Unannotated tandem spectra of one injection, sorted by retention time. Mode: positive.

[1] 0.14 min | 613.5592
strong (>30%): 355.0059 355.9726 357.0050 357.9835
medium (5-30%): 269.0410 283.1864 314.3493 340.1456 451.8855 466.4254 567.2441 578.3782 596.3309
weak (<5%): 265.3138 268.1853 339.1361 341.1383 424.2342 438.3111 545.7728 579.2384 579.9537 595.5889

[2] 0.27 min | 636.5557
strong (>30%): 339.3374 341.3183 367.2156 603.4384 621.2128
medium (5-30%): 365.1794 566.7253 570.6184 580.4892 585.3728 622.0475
weak (<5%): 383.0407 426.7762 467.2320 492.0909 538.5103 556.3636 581.0909

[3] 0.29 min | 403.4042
strong (>30%): 334.8179 367.8998 385.0381 386.3206
medium (5-30%): 217.9483 229.2227 253.2192 272.9577 307.3227 327.0092 329.1040 335.7281 342.8619 356.9947 365.0000 371.3170 385.6670 394.2253 394.7763
weak (<5%): 172.1818 173.1818 282.8182 284.9091 312.3636 339.8182 358.0000 362.0000

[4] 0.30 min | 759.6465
strong (>30%): 281.0952 281.9845 503.9174
medium (5-30%): 266.7210 298.7903 341.1469 355.1292 356.2220 428.8885 430.0409 502.9537 723.0504
weak (<5%): 328.0000 417.0909 437.1818

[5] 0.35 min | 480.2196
strong (>30%): 262.8437
medium (5-30%): 433.4638 434.0574
weak (<5%): 217.9303 261.9121

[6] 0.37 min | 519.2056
strong (>30%): 281.1091 502.9132
medium (5-30%): 288.9976 385.2692 472.8992 501.3226 510.8043
weak (<5%): 265.2188 267.0412 298.7040 347.0512 355.0418 373.0403 429.3126 483.0966 501.8608

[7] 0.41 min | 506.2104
strong (>30%): 284.0675 470.7395 487.8402 488.8259
medium (5-30%): 150.1818 193.2267 249.0909 250.1818 251.1442 281.0431 282.3178 282.9544 294.0909 299.2307 300.8517 309.2727 345.9044 416.9532 434.7649 437.8182 456.7716 459.8966 462.6741 464.0475 472.8182 474.2273 485.9091 489.7619 496.5050

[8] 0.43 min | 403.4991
strong (>30%): 334.8296 343.0415 356.8545 371.2835 385.1147 386.1017
medium (5-30%): 153.1007 207.1440 249.1374 253.0442 287.0000 311.2282 321.0532 328.6760 358.0426 358.9561 361.9091 362.7359 368.3204 370.2332 373.3134 378.9091 382.7273
weak (<5%): 255.7273 329.2727 345.0909 349.2727

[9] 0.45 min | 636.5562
strong (>30%): 601.5074 619.3899
medium (5-30%): 339.2478
weak (<5%): 365.4142 379.3250 424.2727 435.3636 465.2727 569.0393

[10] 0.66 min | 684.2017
strong (>30%): 341.0334 429.0678
medium (5-30%): 355.1352
weak (<5%): 221.1275 266.9321 409.3131 410.4079 494.1904 666.4916

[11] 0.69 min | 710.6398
strong (>30%): 437.2893 439.3771 549.5566 577.6429
medium (5-30%): 411.0864 411.6509 412.4903 465.3185 467.5546 521.6283 549.0356 657.2271 693.1617
weak (<5%): 517.5455 563.5455 656.1818 687.2728

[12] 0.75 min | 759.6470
strong (>30%): 280.9684 282.0215
medium (5-30%): 221.1833 299.8571 326.9663 340.9608 342.0467 355.1358 429.2178 430.1429 503.1126 503.9536 741.1795 742.8970
weak (<5%): 264.9091 283.0000 359.0000

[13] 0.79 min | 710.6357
strong (>30%): 411.3075 437.3785 465.2027 549.5047 577.6658
medium (5-30%): 382.2689 409.3176 439.3387 466.1417 693.3639
weak (<5%): 467.3136 521.5328 525.5455 675.5903

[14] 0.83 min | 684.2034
strong (>30%): 340.9294 428.9644
medium (5-30%): 221.0386 267.0612 354.9564
weak (<5%): 281.1293 384.2143 409.3574 410.1966 445.1810 666.8866

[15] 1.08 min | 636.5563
strong (>30%): 339.1477 601.5496 619.4335
medium (5-30%): 582.9876
weak (<5%): 337.3145 562.1346 618.2258

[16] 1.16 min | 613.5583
strong (>30%): 355.0859 356.0675 357.1068 358.0663
medium (5-30%): 267.1248 281.1518 282.8683 313.3694 314.3039 339.3492 342.3628 373.9449 578.1664 595.2082 596.0452 596.6199
weak (<5%): 222.1286 296.8696 373.0378 454.1560

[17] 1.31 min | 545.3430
strong (>30%): 184.0711 527.4156
medium (5-30%): 185.0258 526.3776
weak (<5%): 370.2833 510.2324

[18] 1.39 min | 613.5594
strong (>30%): 354.9865 355.9856 357.0869 358.1176 595.6873
medium (5-30%): 222.0082 223.1980 269.0039 281.9898 283.9580 313.2080 314.2650 339.2195 340.2444 578.6003 596.3130
weak (<5%): 342.3217 506.0545

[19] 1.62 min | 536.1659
strong (>30%): 280.9888 502.8973 518.7896
weak (<5%): 220.9986 322.7571 517.8238

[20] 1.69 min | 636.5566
strong (>30%): 601.5594 619.3330
medium (5-30%): 337.2321 339.2280 365.2727 489.4165 575.5905 618.1339
weak (<5%): 341.1818 461.0909 552.7759

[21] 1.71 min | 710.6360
strong (>30%): 411.3631 437.4101 439.3900 577.5146 693.3828
medium (5-30%): 465.3249 467.4000 492.9550 535.4026 549.4873 657.6807 675.3180
weak (<5%): 353.3636 551.0531 551.6779 642.9495 654.7273 664.1263

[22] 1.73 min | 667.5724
strong (>30%): 367.2765 368.4154 650.3279
medium (5-30%): 393.3975 394.3579 396.2727 397.3134 478.5455 492.5867 551.6949 582.6364 584.4180 604.3204 632.2322 645.9586

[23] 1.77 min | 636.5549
strong (>30%): 601.5085 619.5669
medium (5-30%): 337.4125 339.3171 363.2386 446.0438 517.5352 526.3204 567.7792 618.2757
weak (<5%): 149.0909 265.0909 355.2727 365.1384 406.4991 465.4546 479.5007 573.3257

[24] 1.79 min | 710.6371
strong (>30%): 411.3087 437.2726 439.2670 577.4753
medium (5-30%): 465.3003 467.3226 493.3669 549.5375 693.4736
weak (<5%): 521.4984 594.2728 642.8606

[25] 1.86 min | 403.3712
strong (>30%): 266.9610 329.0311 334.8439 344.8474 385.2301 385.9189
medium (5-30%): 188.9022 190.2201 217.1313 233.0061 236.7801 265.0720 269.9467 277.0538 284.1459 286.9561 317.9502 336.0005 343.1354 343.7701 356.9538
weak (<5%): 374.7273 375.4546

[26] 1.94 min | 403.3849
strong (>30%): 334.7815 356.8528 385.3411
medium (5-30%): 248.1818 252.8651 258.9589 265.3106 266.7711 328.9460 342.9145 344.2270 344.7642 345.2877 347.1258 360.8698 384.8052 386.0531
weak (<5%): 189.9091

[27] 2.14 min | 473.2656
strong (>30%): 336.9906 404.8982 405.7416 415.3145 427.0983 427.9191
medium (5-30%): 212.9911 227.0909 276.7678 322.8287 346.9052 357.1818 412.7727 414.4918 454.7273 455.6879

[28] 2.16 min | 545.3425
strong (>30%): 184.0718 527.2802
medium (5-30%): 185.0612 526.2317

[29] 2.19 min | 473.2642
strong (>30%): 404.8040 415.1700 426.8819 456.1710
medium (5-30%): 259.7740 262.9091 275.0137 277.0445 310.9091 320.9514 337.0909 346.7273 356.0932 359.3137 371.0066 381.0909 428.0839 432.1916 438.0485 446.7717 453.0000 454.9091 455.4546
weak (<5%): 168.1818

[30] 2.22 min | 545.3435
strong (>30%): 184.0512 527.2840
medium (5-30%): 185.1565 526.3320

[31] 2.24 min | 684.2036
strong (>30%): 341.0325 428.9784
medium (5-30%): 355.0645
weak (<5%): 221.1656 267.0237 281.0036 295.1696 383.2771 384.2711 444.9852 666.8831

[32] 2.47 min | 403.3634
strong (>30%): 334.9646 385.2624
medium (5-30%): 190.0810 235.1332 244.2187 250.8724 252.8655 265.0421 311.3636 314.9551 318.0000 343.1423 347.3682 357.0102 360.8995 367.4077 368.3671
weak (<5%): 175.0909 227.1818 231.0000 267.0000 292.9091 328.8182 345.2727

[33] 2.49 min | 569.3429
strong (>30%): 184.0621 551.3062
medium (5-30%): 185.0419 550.2635

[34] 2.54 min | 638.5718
strong (>30%): 341.2955 365.2835 603.3381 621.3725
medium (5-30%): 263.1748 311.3853 339.3410 367.2533 477.2646 522.2200
weak (<5%): 463.5033 570.4992 575.3199 581.0444 628.9091

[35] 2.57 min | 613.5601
strong (>30%): 356.0159 357.0750 357.9886
medium (5-30%): 266.9451 268.1409 281.1853 283.9144 301.9929 313.2616 341.3462 355.0342 373.7105 494.3534 544.9448 578.5381 596.2595
weak (<5%): 222.0497 283.0255 285.6873 365.2229 552.8544 580.1429 595.4970

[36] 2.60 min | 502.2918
strong (>30%): 361.1649 484.1591
medium (5-30%): 467.3461
weak (<5%): 269.2700 441.2457

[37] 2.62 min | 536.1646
strong (>30%): 281.0100 502.8714 518.7369
weak (<5%): 221.1909 298.8577

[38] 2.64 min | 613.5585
strong (>30%): 356.0424 356.9854 358.0086
medium (5-30%): 269.1266 283.1683 339.3691 355.0359 372.9978 452.3718 466.2279 544.8288 555.7317 570.2289 578.5947 596.3430
weak (<5%): 207.0542 268.0515 284.1360 287.1396 342.2161 417.8549 463.1378 487.5924 545.7722 550.5880 580.1818

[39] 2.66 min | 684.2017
strong (>30%): 340.9839 428.9007
medium (5-30%): 355.0750
weak (<5%): 206.9465 221.2301 267.1703 281.2174 410.2262 548.0419 666.8493

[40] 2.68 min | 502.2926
strong (>30%): 361.1916 484.1704
medium (5-30%): 467.3638
weak (<5%): 203.2279 269.3130 287.3072 441.1827 485.1431

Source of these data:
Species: Mus musculus
Instrument: LTQ-FT Thermo Scientific
Study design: Lipid droplets were isolated from hepatocytes of mice that were fed normal chow, fasted, or fed a high-fat diet. Lipidomic profiles of triacylglycerols and phospholipids were compared to see how nutritional stress changes the lipid droplet lipidome.
Sample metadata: treatment: fed high-fat diet; genotype: wild type; method: TG positive mode LC-MS, LTQ ion trap; material: hepatocyte lipid droplets
Title: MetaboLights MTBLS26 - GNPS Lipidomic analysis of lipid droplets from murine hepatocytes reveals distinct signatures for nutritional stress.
